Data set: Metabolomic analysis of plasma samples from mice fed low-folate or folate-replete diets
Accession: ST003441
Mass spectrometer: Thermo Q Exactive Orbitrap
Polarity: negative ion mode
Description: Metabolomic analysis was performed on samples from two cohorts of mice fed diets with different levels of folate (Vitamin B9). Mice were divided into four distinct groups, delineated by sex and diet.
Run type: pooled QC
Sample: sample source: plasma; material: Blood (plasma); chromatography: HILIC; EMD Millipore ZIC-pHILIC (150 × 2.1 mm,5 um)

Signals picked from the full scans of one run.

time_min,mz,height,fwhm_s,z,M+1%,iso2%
6.80,223.083,5.2e4,20,-,-,-
6.80,222.099,4.5e4,21,-,-,-
6.80,311.043,4.5e4,8,-,-,-
6.80,336.080,4.4e4,11,-,-,-
6.80,349.113,4.3e4,9,-,-,-
6.80,297.244,4.0e4,99,-,-,-
6.80,181.088,3.9e4,145,-,-,-
6.80,163.005,3.8e4,14,-,-,-
6.80,279.164,3.8e4,44,-,-,-
6.82,300.987,2.7e5,16,-,-,-
6.82,376.935,2.0e5,20,-,-,-
6.82,267.035,1.6e5,18,-,-,-
6.82,223.799,1.5e5,110,-,-,-
6.82,387.078,1.4e5,9,-,-,-
6.82,318.997,1.3e5,15,-,-,-
6.82,130.051,1.1e5,18,-,-,-
6.82,116.036,9.5e4,19,-,-,-
6.82,367.152,9.2e4,13,-,-,-
6.82,71.014,8.2e4,24,-,-,-
6.82,374.150,8.0e4,15,-,-,-
6.82,201.035,7.7e4,13,-,-,-
6.82,378.965,7.0e4,11,-,-,-
6.82,83.014,6.0e4,19,-,-,-
6.82,246.067,6.0e4,11,-,-,-
6.82,299.990,5.8e4,18,-,-,-
6.82,431.104,5.7e4,9,-,-,-
6.82,266.039,5.0e4,18,-,-,-
6.82,160.992,4.4e4,16,-,-,-
6.82,97.030,3.6e4,25,-,-,-
6.82,207.069,3.5e4,13,-,-,-
6.84,223.009,4.2e5,15,-,-,-
6.84,345.013,3.2e5,16,1,14,-
6.84,367.038,3.2e5,11,1,12,-
6.84,173.057,3.1e5,14,-,-,-
6.84,113.025,3.1e5,16,-,-,-
6.84,335.116,2.5e5,11,1,17,-
6.84,247.064,2.3e5,11,-,-,-
6.84,633.179,1.0e5,132,-,-,-
6.84,222.013,9.7e4,18,-,-,-
6.84,231.124,6.1e4,20,-,-,-
6.84,201.018,6.0e4,12,-,-,-
6.84,159.078,5.9e4,16,-,-,-
6.84,366.995,5.6e4,9,-,-,-
6.84,219.019,5.2e4,15,-,-,-
6.84,229.034,5.0e4,14,-,-,-
6.84,353.127,4.9e4,7,-,-,-
6.84,110.025,4.9e4,88,-,-,-
6.84,99.045,4.5e4,74,-,-,-
6.84,352.107,4.3e4,35,-,-,-
6.84,159.018,4.3e4,14,-,-,-
6.84,404.980,4.1e4,16,-,-,-
6.84,202.120,3.8e4,8,-,-,-
6.84,249.025,3.5e4,13,-,-,-
6.86,101.025,3.6e5,16,-,-,-
6.86,291.090,3.5e5,12,1,11,-
6.86,165.066,2.1e5,15,-,-,-
6.86,225.036,1.8e5,16,-,-,-
6.86,122.976,1.2e5,77,-,-,-
6.86,143.035,1.1e5,24,-,-,-
6.86,289.017,8.9e4,16,-,-,-
6.86,290.094,8.1e4,12,-,-,-
6.86,124.956,7.2e4,6,-,-,-
6.86,125.025,6.9e4,13,-,-,-
6.86,236.932,5.5e4,19,-,-,-
6.86,125.030,5.0e4,6,-,-,-
6.86,127.040,4.9e4,39,-,-,-
6.86,264.088,4.2e4,16,-,-,-
6.86,305.019,4.0e4,14,-,-,-
6.86,203.042,3.9e4,11,-,-,-
6.88,93.046,3.4e5,14,-,-,-
6.88,369.061,2.7e5,11,1,14,-
6.88,278.125,2.0e5,18,-,-,-
6.88,116.929,9.8e4,111,-,-,-
6.88,265.148,8.4e4,97,-,-,-
6.88,344.017,8.4e4,18,-,-,-
6.88,158.083,7.0e4,22,-,-,-
6.88,203.068,6.5e4,19,-,-,-
6.88,203.054,6.2e4,14,-,-,-
6.88,285.046,5.9e4,15,-,-,-
6.88,226.109,3.7e4,58,-,-,-
6.88,699.501,3.6e4,9,-,-,-
6.90,167.035,1.5e5,13,-,-,-
6.90,124.995,1.3e5,13,-,-,-
6.90,179.002,5.6e4,14,-,-,-
6.90,210.078,4.2e4,20,-,-,-
6.90,116.960,3.9e4,119,-,-,-
6.90,225.969,3.9e4,12,-,-,-
6.92,123.902,4.6e5,6,-,-,-
6.92,172.008,1.1e5,13,-,-,-
6.92,199.098,9.7e4,41,-,-,-
6.92,128.997,5.4e4,173,-,-,-
6.92,244.060,4.8e4,12,-,-,-
6.92,174.017,4.0e4,12,-,-,-
6.92,487.132,3.8e4,8,-,-,-
6.92,243.075,3.7e4,7,-,-,-
6.94,216.099,2.8e5,18,1,11,-
6.96,173.093,8.8e4,17,-,-,-
6.96,234.935,7.2e4,20,-,-,-
6.96,102.020,4.4e4,18,-,-,-
6.96,305.038,3.7e4,18,-,-,-
6.98,265.045,2.0e5,14,-,-,-
6.98,360.972,7.1e4,12,-,-,-
6.98,176.057,6.2e4,26,-,-,-
6.98,292.768,3.8e4,70,-,-,-
6.98,355.099,3.8e4,47,-,-,-
7.00,99.009,1.5e5,17,-,-,-
7.00,107.934,1.5e5,159,-,-,-
7.00,102.056,1.1e5,17,-,-,-
7.00,183.042,5.4e4,13,-,-,-
7.00,229.109,4.2e4,25,-,-,-
7.01,161.010,1.7e5,14,-,-,-
7.01,320.049,5.2e4,15,-,-,-
7.01,188.940,5.0e4,59,-,-,-
7.01,257.115,4.0e4,15,-,-,-
7.01,222.071,3.5e4,14,-,-,-
7.03,155.047,4.3e5,15,1,7,-
7.03,205.833,2.5e5,110,-,-,-
7.03,230.104,1.9e5,20,1,15,-
7.03,156.945,8.3e4,35,-,-,-
7.03,103.999,7.9e4,124,-,-,-
7.03,94.982,6.9e4,6,-,-,-
7.03,376.072,6.6e4,17,-,-,-
7.05,155.947,1.1e5,46,-,-,-
7.05,216.831,7.0e4,122,-,-,-
7.07,221.067,3.2e5,17,-,-,-
7.07,203.835,2.3e5,110,-,-,-
7.07,158.046,7.5e4,17,-,-,-
7.07,204.914,4.5e4,60,-,-,-
7.07,395.033,3.5e4,13,-,-,-
7.09,174.955,1.5e5,44,-,-,-
7.09,128.072,1.5e5,14,-,-,-
7.09,869.126,1.2e5,26,-,-,-
7.09,143.047,1.1e5,13,-,-,-
7.09,241.120,5.3e4,18,-,-,-
7.11,173.958,2.2e5,53,-,-,-
7.11,196.867,2.1e5,160,-,-,-
7.11,868.551,1.9e5,35,-,-,-
7.11,265.093,5.3e4,14,-,-,-
7.13,215.068,1.2e5,14,-,-,-
7.13,233.078,1.1e5,14,-,-,-
7.13,197.082,8.1e4,18,-,-,-
7.13,157.026,7.0e4,13,-,-,-
7.13,113.036,6.4e4,21,-,-,-
7.13,194.069,5.2e4,15,-,-,-
7.15,134.865,3.2e5,88,-,-,-
7.15,75.009,2.7e5,14,-,-,-
7.15,255.172,2.1e5,14,1,16,-
7.15,225.796,9.1e4,111,-,-,-
7.15,189.077,7.5e4,43,-,-,-
7.15,116.068,7.2e4,13,-,-,-
7.15,429.138,6.0e4,12,-,-,-
7.17,868.840,1.8e5,38,-,-,-
7.17,290.038,1.7e5,17,-,-,-
7.17,168.078,8.2e4,15,-,-,-
7.17,242.044,5.6e4,18,-,-,-
7.17,244.120,5.3e4,47,-,-,-
7.17,299.137,4.8e4,19,-,-,-
7.17,313.932,3.8e4,47,-,-,-
7.19,136.863,1.7e5,85,-,-,-
7.19,180.034,5.0e4,19,-,-,-
7.19,228.088,3.9e4,33,-,-,-
7.19,140.979,3.8e4,59,-,-,-
7.19,138.860,3.7e4,30,-,-,-
7.21,217.109,4.1e5,15,1,13,-
7.21,130.088,4.0e5,46,-,-,-
7.21,194.869,2.4e5,210,-,-,-
7.21,868.983,1.9e5,21,-,-,-
7.21,127.077,1.5e5,21,-,-,-
7.21,869.269,7.9e4,12,-,-,-
7.21,121.082,7.2e4,12,-,-,-
7.21,869.413,6.7e4,11,-,-,-
7.21,117.069,6.2e4,14,-,-,-
7.21,134.973,6.1e4,38,-,-,-
7.21,122.968,5.9e4,50,-,-,-
7.21,254.104,5.3e4,53,-,-,-
7.21,312.012,4.2e4,57,-,-,-
7.21,171.042,4.1e4,21,-,-,-
7.21,167.054,3.5e4,74,-,-,-
7.23,171.067,3.2e5,19,-,-,-
7.23,372.972,1.3e5,19,-,-,-
7.23,140.072,1.2e5,138,-,-,-
7.23,248.925,1.2e5,15,-,-,-
7.23,152.024,8.1e4,14,-,-,-
7.23,152.987,6.3e4,12,-,-,-
7.23,868.267,4.6e4,19,-,-,-
7.23,327.160,4.4e4,15,-,-,-
7.23,315.073,4.0e4,26,-,-,-
7.23,195.030,3.7e4,14,-,-,-
7.23,108.020,3.6e4,7,-,-,-
7.23,225.125,3.6e4,13,-,-,-
7.25,255.133,1.4e5,15,-,-,-
7.25,364.982,9.8e4,11,-,-,-
7.25,250.923,9.7e4,15,-,-,-
7.25,330.998,6.6e4,14,-,-,-
7.25,239.959,6.1e4,17,-,-,-
7.25,254.016,5.5e4,43,-,-,-
7.25,116.105,4.7e4,14,-,-,-
7.25,190.073,4.6e4,21,-,-,-
7.25,293.998,4.2e4,17,-,-,-
7.25,262.029,3.8e4,13,-,-,-
7.27,250.073,2.5e5,17,1,12,-
7.27,294.994,1.2e5,15,-,-,-
7.27,390.982,7.1e4,17,-,-,-
7.27,166.052,7.0e4,22,-,-,-
7.27,366.981,5.6e4,11,-,-,-
7.27,320.896,4.9e4,39,-,-,-
7.27,153.093,4.7e4,35,-,-,-
7.27,290.030,3.8e4,40,-,-,-
7.27,371.976,3.7e4,19,-,-,-
7.29,149.046,4.7e5,17,-,-,-
7.29,868.411,1.3e5,17,-,-,-
7.29,281.114,9.9e4,24,-,-,-
7.29,253.020,8.9e4,17,-,-,-
7.29,216.088,5.4e4,26,-,-,-
7.29,220.937,4.9e4,89,-,-,-
7.29,228.932,4.0e4,45,-,-,-
7.31,358.881,6.7e4,43,-,-,-
7.31,179.022,5.6e4,13,-,-,-
7.31,344.148,4.1e4,22,-,-,-
7.33,304.067,7.9e4,15,-,-,-
7.33,162.961,7.8e4,54,-,-,-
7.35,298.914,8.7e4,40,-,-,-
7.35,850.906,6.7e4,17,-,-,-
7.35,253.117,5.3e4,6,-,-,-
7.37,632.176,2.3e5,144,-,-,-
7.37,868.697,2.0e5,44,-,-,-
7.37,165.077,8.1e4,13,-,-,-
7.39,319.068,1.8e5,17,1,14,-
7.39,181.037,1.4e5,14,-,-,-
7.39,377.143,5.4e4,63,-,-,-
7.39,364.085,4.4e4,13,-,-,-
7.41,404.939,1.8e5,12,1,19,-
7.41,366.081,9.4e4,19,-,-,-
7.41,345.024,7.2e4,12,-,-,-
7.41,174.978,6.4e4,11,-,-,-
7.41,482.917,3.6e4,8,-,-,-
7.43,851.073,6.4e4,20,-,-,-
7.43,156.067,5.1e4,89,-,-,-
7.43,467.142,3.7e4,39,-,-,-
7.45,326.962,2.6e5,12,-,-,-
7.45,175.073,1.1e5,13,-,-,-
7.45,257.116,8.7e4,11,-,-,-
7.45,325.145,6.3e4,14,-,-,-
7.45,125.097,4.8e4,27,-,-,-
7.45,154.049,3.8e4,12,-,-,-
7.47,132.067,8.5e4,13,-,-,-
7.47,280.904,6.9e4,39,-,-,-
7.47,215.104,6.1e4,21,-,-,-
7.47,235.954,3.9e4,53,-,-,-
7.47,94.984,3.7e4,7,-,-,-
7.49,251.102,2.1e5,12,1,15,-
7.49,288.022,2.0e5,11,-,-,-
7.49,206.047,1.4e5,67,-,-,-
7.49,221.801,1.3e5,109,-,-,-
7.49,298.094,9.9e4,15,-,-,-
7.49,411.091,5.2e4,47,-,-,-
7.49,242.104,5.1e4,91,-,-,-
7.49,119.067,4.3e4,17,-,-,-
7.51,300.040,2.1e5,64,-,-,-
7.51,310.130,8.7e4,89,-,-,-
7.51,294.036,5.1e4,9,-,-,-
7.51,300.073,4.6e4,18,-,-,-
7.51,260.013,4.6e4,12,-,-,-
7.51,386.183,4.5e4,69,-,-,-
7.51,361.152,4.0e4,17,-,-,-
7.55,247.119,7.1e4,24,-,-,-
7.55,317.113,5.7e4,8,-,-,-
7.55,219.099,4.4e4,21,-,-,-
7.55,729.345,3.8e4,19,-,-,-
7.57,402.135,1.5e5,20,1,24,-
7.57,144.111,5.2e4,158,-,-,-
7.57,361.075,4.0e4,15,-,-,-
7.57,293.892,3.6e4,53,-,-,-
7.59,249.008,1.6e5,18,-,-,-
7.59,261.135,6.6e4,19,-,-,-
7.59,310.097,3.8e4,17,-,-,-
7.61,239.093,4.4e4,70,-,-,-
7.61,261.150,4.0e4,77,-,-,-
7.63,151.062,2.3e5,12,-,-,-
7.63,233.925,7.9e4,58,-,-,-
7.63,369.111,6.4e4,22,-,-,-
7.63,850.738,4.9e4,28,-,-,-
7.63,888.573,4.8e4,49,-,-,-
7.65,376.072,1.7e5,15,1,21,-
7.65,967.022,1.2e5,13,-,-,-
7.65,218.023,1.0e5,20,-,-,-
7.65,333.013,7.8e4,14,-,-,-
7.65,159.030,5.5e4,18,-,-,-
7.65,861.556,4.9e4,43,-,-,-
7.65,180.056,4.2e4,8,-,-,-
7.65,431.107,3.8e4,15,-,-,-
7.65,215.141,3.7e4,13,-,-,-
7.67,163.041,2.5e5,14,-,-,-
7.67,180.075,9.3e4,7,-,-,-
7.67,869.519,9.0e4,12,-,-,-
7.67,421.080,8.6e4,13,-,-,-
7.67,967.134,7.9e4,26,-,-,-
7.67,440.873,4.0e4,27,-,-,-
7.67,311.115,3.8e4,78,-,-,-
7.67,384.001,3.7e4,13,-,-,-
7.68,269.115,3.1e5,15,1,14,10
7.68,212.076,2.4e5,19,-,-,-
7.68,399.098,2.3e5,12,1,20,-
7.68,966.800,2.0e5,25,-,-,-
7.68,409.125,1.3e5,12,-,-,-
7.68,795.242,1.3e5,14,1,52,-
7.68,119.050,1.2e5,15,-,-,-
7.68,966.244,1.1e5,22,-,-,-
7.68,310.903,1.0e5,56,-,-,-
7.68,271.094,8.8e4,21,-,-,-
7.68,342.168,5.9e4,19,-,-,-
7.68,604.239,5.9e4,13,-,-,-
7.68,349.151,5.8e4,12,-,-,-
7.68,362.019,5.8e4,12,-,-,-
7.68,413.137,5.4e4,25,-,-,-
7.68,269.000,5.2e4,14,-,-,-
7.68,427.087,4.6e4,17,-,-,-
7.68,306.077,4.2e4,40,-,-,-
7.68,341.162,3.7e4,22,-,-,-
7.70,189.091,3.1e5,14,-,-,-
7.70,125.900,2.8e5,88,-,-,-
7.70,405.105,2.0e5,14,1,24,-
7.70,217.120,1.8e5,12,-,-,-
7.70,869.920,1.8e5,15,-,-,-
7.70,142.999,1.4e5,32,-,-,-
7.70,415.133,1.2e5,14,-,-,-
7.70,594.212,1.0e5,12,1,33,77
7.70,308.082,7.3e4,18,-,-,-
7.70,586.181,7.2e4,11,-,-,-
7.70,392.147,5.2e4,12,-,-,-
7.70,207.997,5.2e4,14,-,-,-
7.70,442.037,4.8e4,15,-,-,-
7.70,461.978,4.6e4,17,-,-,-
7.70,337.899,4.4e4,33,-,-,-
7.72,208.994,2.3e5,12,-,-,-
7.72,401.183,1.8e5,15,-,-,-
7.72,966.356,1.7e5,31,-,-,-
7.72,432.010,1.5e5,17,1,25,-
7.72,292.892,1.5e5,71,-,-,-
7.72,403.178,1.3e5,14,-,-,-
7.72,342.044,7.2e4,14,-,-,-
7.72,172.071,6.5e4,14,-,-,-
7.72,285.975,5.9e4,13,-,-,-
7.72,389.169,4.0e4,13,-,-,-
7.72,210.078,3.7e4,32,-,-,-
7.74,168.078,3.5e5,15,-,-,-
7.74,966.467,3.3e5,26,-,-,-
7.74,242.042,2.0e5,21,-,-,-
7.74,869.820,1.9e5,19,-,-,-
7.74,119.035,1.7e5,17,-,-,-
7.74,869.619,1.5e5,6,2,68,-
7.74,870.019,1.3e5,14,-,-,-
7.74,302.137,1.1e5,15,-,-,-
7.74,414.000,1.1e5,15,-,-,-
7.74,258.015,5.7e4,21,-,-,-
7.74,372.095,4.6e4,13,-,-,-
7.74,363.056,4.6e4,19,-,-,-
7.74,336.022,4.5e4,14,-,-,-
7.74,790.743,4.0e4,15,-,-,-
7.74,236.025,3.7e4,18,-,-,-
7.74,300.121,3.6e4,49,-,-,-
7.76,304.982,7.7e4,14,-,-,-
7.76,308.014,7.5e4,22,-,-,-
7.76,302.056,6.8e4,13,-,-,-
7.76,253.020,5.6e4,18,-,-,-
7.76,364.949,5.4e4,11,-,-,-
7.76,234.922,5.2e4,78,-,-,-
7.76,180.078,3.9e4,13,-,-,-
7.78,966.578,2.8e5,21,-,-,-
7.78,966.689,2.5e5,27,-,-,-
7.78,286.971,2.0e5,13,-,-,-
7.78,329.125,6.2e4,91,-,-,-
7.78,252.069,5.9e4,21,-,-,-
7.78,330.998,4.5e4,19,-,-,-
7.78,342.136,4.3e4,54,-,-,-
7.78,870.420,3.7e4,6,-,-,-
7.80,212.024,4.7e5,14,1,8,5
7.80,360.124,1.6e5,33,-,-,-
7.80,217.109,1.1e5,15,-,-,-
7.80,155.002,6.7e4,15,-,-,-
7.80,227.104,6.2e4,39,-,-,-
7.80,401.158,5.1e4,21,-,-,-
7.80,224.093,3.7e4,53,-,-,-
7.82,238.128,8.1e4,138,-,-,-
7.82,235.122,3.7e4,59,-,-,-
7.82,391.093,3.6e4,22,-,-,-
7.84,966.912,1.3e5,28,-,-,-
7.84,215.093,1.2e5,33,-,-,-
7.84,869.720,1.1e5,30,-,-,-
7.84,966.133,5.9e4,20,-,-,-
7.84,213.077,4.9e4,109,-,-,-
7.86,870.220,5.3e4,27,-,-,-
7.88,341.173,1.4e5,11,-,-,-
7.88,216.088,1.2e5,13,-,-,-
7.88,289.105,1.1e5,22,-,-,-
7.88,326.063,4.5e4,9,-,-,-
7.90,324.073,2.1e5,18,1,17,-
7.90,246.099,1.1e5,11,-,-,-
7.90,193.072,6.8e4,14,-,-,-
7.90,363.155,5.1e4,11,-,-,-
